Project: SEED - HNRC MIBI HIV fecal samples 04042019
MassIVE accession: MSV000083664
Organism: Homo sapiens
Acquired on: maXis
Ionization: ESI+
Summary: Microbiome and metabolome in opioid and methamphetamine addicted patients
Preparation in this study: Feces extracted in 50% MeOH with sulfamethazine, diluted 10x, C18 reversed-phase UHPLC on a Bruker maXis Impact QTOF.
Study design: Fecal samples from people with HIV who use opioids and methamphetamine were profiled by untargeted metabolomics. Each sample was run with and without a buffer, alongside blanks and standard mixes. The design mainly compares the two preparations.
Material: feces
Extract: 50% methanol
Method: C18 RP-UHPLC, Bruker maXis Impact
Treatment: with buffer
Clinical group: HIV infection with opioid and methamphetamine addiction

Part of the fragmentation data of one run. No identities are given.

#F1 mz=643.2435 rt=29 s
strong (>30%): 643.2402
medium (5-30%): 463.1817
weak (<5%): 143.0720 365.1071 465.1853 583.2197

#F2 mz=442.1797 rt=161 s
strong (>30%): 168.0774 226.0842 440.1700 442.1753
medium (5-30%): 129.1031 138.0650 154.0610 180.0754 198.0878 208.0710 244.0936 380.1474 382.1448 412.2497

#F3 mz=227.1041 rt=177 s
strong (>30%): 100.9909 139.0512 145.0167 161.0649 189.0441
medium (5-30%): 117.0380 126.0446 163.0271 181.0384 183.0763 205.0909 207.0546 215.0583 227.1046

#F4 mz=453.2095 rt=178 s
strong (>30%): 451.2147
medium (5-30%): 393.2101 394.2129 453.2146

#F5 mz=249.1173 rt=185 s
strong (>30%): 145.0178 161.0647 163.0291 183.0785 189.0430 233.0702
medium (5-30%): 100.9905 126.0440 139.0501 152.0606 205.0904 207.0552 227.1038 249.1159

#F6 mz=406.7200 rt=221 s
strong (>30%): 89.0604 406.7185
medium (5-30%): 86.0970 103.0532 120.0822 133.0897 177.1123

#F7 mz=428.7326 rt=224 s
strong (>30%): 89.0604 428.7320
medium (5-30%): 84.0795 103.0401 120.0802 129.1024 133.0855 142.9383 144.0751 166.0890 177.1118 191.1031 375.1972 426.2146

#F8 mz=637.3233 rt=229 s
strong (>30%): 343.1660 344.1734 637.3214
medium (5-30%): 345.1762 469.2578 470.2595 512.2395 513.2425
weak (<5%): 346.1804 635.3033

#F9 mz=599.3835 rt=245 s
strong (>30%): 133.0868 344.1725 345.1763 346.1802 347.1842 471.2646 596.3436
medium (5-30%): 89.0607 144.0779 177.1123 343.1689 470.2570 472.2669 597.3449

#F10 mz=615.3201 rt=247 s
strong (>30%): 365.1505 366.1573 490.2353 491.2425 492.2495 613.3048 615.3198
medium (5-30%): 133.0875 190.0848 202.0854 313.1547 321.1594 325.1561 367.1639

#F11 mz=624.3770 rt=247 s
strong (>30%): 622.0333
medium (5-30%): 540.0106
weak (<5%): 477.9942

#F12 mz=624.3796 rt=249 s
strong (>30%): 622.0347
medium (5-30%): 540.0110
weak (<5%): 477.9955 558.0219

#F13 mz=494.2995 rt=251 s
strong (>30%): 396.3318 414.3420
medium (5-30%): 265.1081 397.3336 415.3442 494.2992
weak (<5%): 165.0920 266.1108 416.3474

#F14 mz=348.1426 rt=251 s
strong (>30%): 177.0495 180.0497 223.0567
medium (5-30%): 124.0791 135.0280 136.0783 148.0773 150.0387 152.0559 166.0889 178.0351 181.0545 198.0587 224.0602

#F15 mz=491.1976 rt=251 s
strong (>30%): 265.1080 396.3311 414.3418
medium (5-30%): 165.0903 202.9651 266.1113 345.0665 393.2291 397.3365 415.3460
weak (<5%): 183.1026 220.9769 281.1039 363.0761

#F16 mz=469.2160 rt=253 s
strong (>30%): 125.0979 143.1087 345.1473
medium (5-30%): 69.0709 83.0864 97.1026 111.1171 133.0877 177.1172 299.1429 305.0742 346.1507 466.2380 467.2356

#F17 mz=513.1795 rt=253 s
strong (>30%): 513.1796
medium (5-30%): 198.9672 242.9586 327.0887 371.0806 385.0581 396.3313
weak (<5%): 125.0975 224.9460 353.0695 367.1456 386.0609 397.3374 431.2055

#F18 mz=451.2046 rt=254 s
strong (>30%): 430.3358 431.3396
medium (5-30%): 128.0722 432.3419
weak (<5%): 133.0877 140.1078 161.1337 255.2129

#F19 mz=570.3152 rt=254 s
strong (>30%): 353.1811 394.3159 412.3251 413.3304 430.3365 510.2921 511.2964 570.3148
medium (5-30%): 161.1339 255.2140 454.3352 463.2552 472.3455 492.2805

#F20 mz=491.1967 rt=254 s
strong (>30%): 192.9499 249.1122 265.1068 283.0886 396.3291 414.3406
medium (5-30%): 165.0898 167.1062 210.9609 266.1140 301.0981 321.0720 345.0645 415.3431

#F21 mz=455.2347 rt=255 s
strong (>30%): 69.0704 111.1178
medium (5-30%): 70.0745 110.0703 129.1294 156.0753 180.9819 191.1079 406.3094 452.3169
weak (<5%): 84.0863 112.1215

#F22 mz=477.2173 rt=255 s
strong (>30%): 202.9640 220.9746 251.1277 331.0845
medium (5-30%): 169.1206 203.9675 221.9780 222.9729 233.1181 249.1118 313.0741 441.1976
weak (<5%): 151.1100 252.1310

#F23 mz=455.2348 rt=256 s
strong (>30%): 69.0709 109.1019 111.1179 127.1128
medium (5-30%): 112.1204 128.1163 129.1270 180.9808
weak (<5%): 70.0744 99.0063 110.0727 110.1064 156.0769

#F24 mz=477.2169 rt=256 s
strong (>30%): 202.9642 220.9747 249.1116 251.1273
medium (5-30%): 109.1023 123.0064 127.1119 221.1167 221.9768 233.1158 250.1162 265.1076 329.0685 331.0846

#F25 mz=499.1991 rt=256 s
strong (>30%): 198.9660 327.0881 371.0772 497.1838 499.1979
medium (5-30%): 242.9569 369.0640 372.0785
weak (<5%): 127.1148 189.0877 224.9456 328.0912 329.0910 373.0818

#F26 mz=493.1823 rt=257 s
strong (>30%): 183.0706 192.9495 198.9662 201.0806 210.9590 265.1068 281.0721 283.0883 299.0829 301.0981 321.0694 371.0781 491.1668 493.1802

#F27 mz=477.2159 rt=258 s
strong (>30%): 220.9739 249.1116
medium (5-30%): 109.1020 127.1124 167.1051 202.9637 221.1164 250.1138 251.1275 265.1069 329.0673 331.0844 347.0791
weak (<5%): 233.1160

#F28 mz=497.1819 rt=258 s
strong (>30%): 198.9663 371.0772 497.1824
medium (5-30%): 127.1130 242.9568 325.0724 327.0879 369.0629 370.0632
weak (<5%): 189.0875 326.0748 328.0945 372.0834 416.3559

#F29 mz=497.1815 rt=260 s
strong (>30%): 198.9656 325.0713 369.0618 371.0757 497.1820
medium (5-30%): 189.0863 242.9557 326.0750 327.0859 370.0659 495.1656
weak (<5%): 127.1120 372.0775 396.3292

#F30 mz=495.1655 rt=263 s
strong (>30%): 198.9652 242.9562 325.0708 369.0593 371.0747 495.1653
medium (5-30%): 127.1119 183.0705 192.9491 210.9587 283.0887 327.0859 396.3251 493.1748

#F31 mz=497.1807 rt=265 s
strong (>30%): 380.3322
medium (5-30%): 198.9660 242.9551 325.0700 327.0824 369.0604 371.0770 381.3358 495.1645 497.1785

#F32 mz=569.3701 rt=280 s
strong (>30%): 251.2001
medium (5-30%): 107.0874 109.1004 123.1163 133.1031 145.1003 149.1336 169.1204 215.1816 229.1222 233.1889 252.2032 269.2118 270.2161

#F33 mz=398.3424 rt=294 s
strong (>30%): 398.3422
weak (<5%): 98.0962

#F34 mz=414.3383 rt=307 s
strong (>30%): 414.3372
medium (5-30%): 109.1002 114.0922 161.1329 213.1624 255.2154 271.2083 273.2191 396.3259 397.3314
weak (<5%): 126.1273 412.3187

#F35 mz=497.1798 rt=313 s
strong (>30%): 198.9659 341.0638 385.0532 497.1795
medium (5-30%): 205.0813 242.9522 295.8854 342.0722 356.0867 386.0623 427.2832
weak (<5%): 86.0974 179.1404 199.9645

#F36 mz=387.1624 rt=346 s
strong (>30%): 136.9216 154.9321
medium (5-30%): 138.9202 172.9429 192.8799 305.1104 323.1192 341.1337
weak (<5%): 225.1510 272.8370 342.1315

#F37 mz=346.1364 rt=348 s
strong (>30%): 136.9215
medium (5-30%): 154.9322 172.9431 305.1099
weak (<5%): 138.9194 323.1189

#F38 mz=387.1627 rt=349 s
strong (>30%): 136.9218 154.9324
medium (5-30%): 172.9433 192.8816 305.1078 323.1187 341.1293
weak (<5%): 225.1507 272.8336 306.1123

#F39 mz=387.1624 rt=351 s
strong (>30%): 136.9220 154.9327
medium (5-30%): 138.9176 225.1517 305.1106 323.1199 341.1298
weak (<5%): 172.9399 192.8797 306.1107

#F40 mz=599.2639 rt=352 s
strong (>30%): 311.1262
medium (5-30%): 142.9389 312.1304 313.1233 599.2637
weak (<5%): 233.1909

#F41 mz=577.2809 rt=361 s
strong (>30%): 311.1272
medium (5-30%): 142.9398 312.1302 313.1218

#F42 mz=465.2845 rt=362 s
strong (>30%): 465.2805
medium (5-30%): 195.0045 299.2576 419.2172 420.2217
weak (<5%): 120.9675 300.2627 462.2637 463.2536

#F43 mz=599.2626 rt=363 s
strong (>30%): 311.1266 597.3599
medium (5-30%): 142.9398 312.1306 313.1267
weak (<5%): 599.2610

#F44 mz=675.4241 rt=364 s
strong (>30%): 191.1043 301.1418 675.4222
medium (5-30%): 192.1069 302.1449 672.4251
weak (<5%): 249.1841 311.1276 425.0624 593.2430

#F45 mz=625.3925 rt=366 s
strong (>30%): 622.0289 625.3926
medium (5-30%): 540.0054 623.0315
weak (<5%): 477.9898 558.0175

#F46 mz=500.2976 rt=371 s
strong (>30%): 500.2962
medium (5-30%): 89.0604 133.0863 437.2367 481.2626
weak (<5%): 144.0778 147.0801 177.1126 349.1840 393.2092 451.2300 495.2560 497.2846 497.7874

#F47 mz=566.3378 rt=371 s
strong (>30%): 294.2043 566.3351
medium (5-30%): 295.2079
weak (<5%): 89.0600 133.0858

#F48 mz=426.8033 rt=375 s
strong (>30%): 90.0553 266.1800 284.1905 310.1692 328.1802
medium (5-30%): 223.1378 241.1479 267.1822 272.2229 285.1932 302.2019 311.1726 329.1830 399.2196

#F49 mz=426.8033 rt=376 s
strong (>30%): 90.0551 266.1796 284.1902 310.1690 328.1803
medium (5-30%): 223.1376 241.1471 259.1573 267.1826 272.2220 285.1923 302.2031 311.1734 399.2168

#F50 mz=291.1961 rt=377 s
strong (>30%): 266.1793 284.1897
medium (5-30%): 97.9915 112.0367 128.0016 221.1242 223.1371 224.1422 225.1525 241.1487 259.1584 264.1633 267.1842 285.1957

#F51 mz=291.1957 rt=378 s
strong (>30%): 223.1368 266.1790 284.1899
medium (5-30%): 81.9972 112.0371 127.9983 217.0512 225.1515 241.1471 243.1631 254.2114 259.1604 264.1676 267.1820

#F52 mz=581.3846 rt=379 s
strong (>30%): 310.1707 328.1814 581.3821
medium (5-30%): 266.1790 284.1920 302.2032 311.1753 316.1884 329.1836 346.1877 399.2164 493.4055 537.4018 579.3549

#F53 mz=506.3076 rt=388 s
strong (>30%): 506.3081
weak (<5%): 121.1039 503.3262

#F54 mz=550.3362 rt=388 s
strong (>30%): 550.3351
weak (<5%): 145.1026

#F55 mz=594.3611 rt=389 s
strong (>30%): 286.1452 594.3622
medium (5-30%): 112.0762 135.0436 169.0639 199.0775 201.0561 202.0599 227.0706 301.1536 308.1283 312.1584 591.3482
weak (<5%): 95.0881

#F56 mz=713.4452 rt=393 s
strong (>30%): 713.4454

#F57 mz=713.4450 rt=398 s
strong (>30%): 713.4451

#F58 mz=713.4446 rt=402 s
strong (>30%): 713.4444
weak (<5%): 133.0857

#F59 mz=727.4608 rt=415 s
strong (>30%): 727.4606
weak (<5%): 133.0855

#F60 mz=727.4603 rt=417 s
strong (>30%): 727.4600

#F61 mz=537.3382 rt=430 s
strong (>30%): 535.3236 537.3395
medium (5-30%): 343.2210
weak (<5%): 337.2021 405.1936 425.2203

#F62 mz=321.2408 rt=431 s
strong (>30%): 321.2404
weak (<5%): 181.0491

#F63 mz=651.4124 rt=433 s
strong (>30%): 651.4117
medium (5-30%): 89.0606 133.0868 353.1768 371.1907 607.8853
weak (<5%): 144.0770 177.1128 352.1839 355.1776 372.1973 373.1895 607.3924 648.4028

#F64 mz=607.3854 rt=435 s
strong (>30%): 607.3832
medium (5-30%): 177.1141
weak (<5%): 89.0603 121.0651 133.0861 144.0801 209.1237 321.2416 441.3730 551.4130 563.3608 563.8521 569.3122 604.3716

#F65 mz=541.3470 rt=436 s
strong (>30%): 541.3461
medium (5-30%): 89.0608 133.0871 177.1113 538.3420
weak (<5%): 80.0541 128.9549 131.0712 134.0915 144.0776 166.0890 221.1380 481.3712 539.3449

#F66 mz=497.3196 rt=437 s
strong (>30%): 497.3179
medium (5-30%): 89.0612 133.0858 177.1122 202.1594 494.3145
weak (<5%): 144.0777 203.1814 494.8174 495.3183

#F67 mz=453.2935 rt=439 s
strong (>30%): 453.2923
medium (5-30%): 128.9533 133.0879 134.0904 144.0793 149.0217 177.1134 450.2911

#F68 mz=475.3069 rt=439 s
strong (>30%): 475.3076
medium (5-30%): 89.0602 133.0863 144.0748 165.0920 177.1140 243.1156 472.2991 472.3499 472.7994

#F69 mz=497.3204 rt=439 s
strong (>30%): 494.3160 497.3185
medium (5-30%): 89.0600 133.0873 137.0580 221.1456 277.1828 289.1606 450.3328 495.3205

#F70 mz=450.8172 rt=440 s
strong (>30%): 449.2867
medium (5-30%): 89.0592 128.9552 133.0847 144.0760 191.1078 199.0924 359.1792

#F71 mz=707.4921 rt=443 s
strong (>30%): 707.4929
weak (<5%): 80.9473 133.0872 277.2168 406.2350

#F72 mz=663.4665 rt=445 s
strong (>30%): 663.4664
medium (5-30%): 662.4288
weak (<5%): 662.3674 663.3456

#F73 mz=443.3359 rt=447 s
strong (>30%): 443.3337

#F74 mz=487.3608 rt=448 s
strong (>30%): 487.3616
medium (5-30%): 165.0945

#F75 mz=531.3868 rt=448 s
strong (>30%): 531.3876
medium (5-30%): 128.9535 405.2637 515.3762 529.3374

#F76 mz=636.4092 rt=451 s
strong (>30%): 636.4048
medium (5-30%): 559.4738
weak (<5%): 133.0855 137.1348 177.1129 181.1139 210.1172 238.8592 279.2304 541.4658 575.4509 592.8909 594.4589 633.4500

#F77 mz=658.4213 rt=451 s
strong (>30%): 658.4188
medium (5-30%): 133.0837 144.0767 177.1139
weak (<5%): 615.3940

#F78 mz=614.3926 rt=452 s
strong (>30%): 614.3915
medium (5-30%): 177.1146
weak (<5%): 89.0592 133.0860 333.1894 557.2846 570.8680 611.3698

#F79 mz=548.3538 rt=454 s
strong (>30%): 548.3531
medium (5-30%): 89.0601
weak (<5%): 133.0880 144.0777 177.1138 215.1790 216.9219 545.3416

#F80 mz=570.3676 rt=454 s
strong (>30%): 570.3672
weak (<5%): 89.0585 133.0865 144.0770 166.0889 177.1120 188.1044

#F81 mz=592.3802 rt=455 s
strong (>30%): 592.3802
medium (5-30%): 128.9518
weak (<5%): 89.0590 133.0870 144.0763 177.1135 589.3077 590.4386

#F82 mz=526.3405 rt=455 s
strong (>30%): 526.3419
medium (5-30%): 89.0605 133.0857 177.1117
weak (<5%): 144.0768 191.1054

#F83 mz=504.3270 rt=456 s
strong (>30%): 504.3282
medium (5-30%): 89.0603 133.0875 144.0797
weak (<5%): 177.1114 375.1805 501.3235

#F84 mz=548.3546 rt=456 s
strong (>30%): 548.3520
medium (5-30%): 89.0588 133.0835 545.3986
weak (<5%): 95.0858 107.0856 109.1014 128.9534

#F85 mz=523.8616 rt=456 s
strong (>30%): 89.0595 95.0858 128.9531 133.0870 289.1576

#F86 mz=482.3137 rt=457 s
strong (>30%): 482.3131
medium (5-30%): 177.1107
weak (<5%): 133.0838

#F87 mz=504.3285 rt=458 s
strong (>30%): 504.3288
medium (5-30%): 144.0776 177.1104 372.2460 501.3204 501.3744
weak (<5%): 109.1033 189.1657

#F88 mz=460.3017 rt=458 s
strong (>30%): 460.3005
medium (5-30%): 177.1122 207.0354 281.0518

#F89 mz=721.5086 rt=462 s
strong (>30%): 721.5082
weak (<5%): 221.1528 519.2574

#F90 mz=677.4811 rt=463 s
strong (>30%): 677.4829
weak (<5%): 89.0617 133.0870 547.3529

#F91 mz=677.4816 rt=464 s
strong (>30%): 677.4796
weak (<5%): 133.0865 165.0901
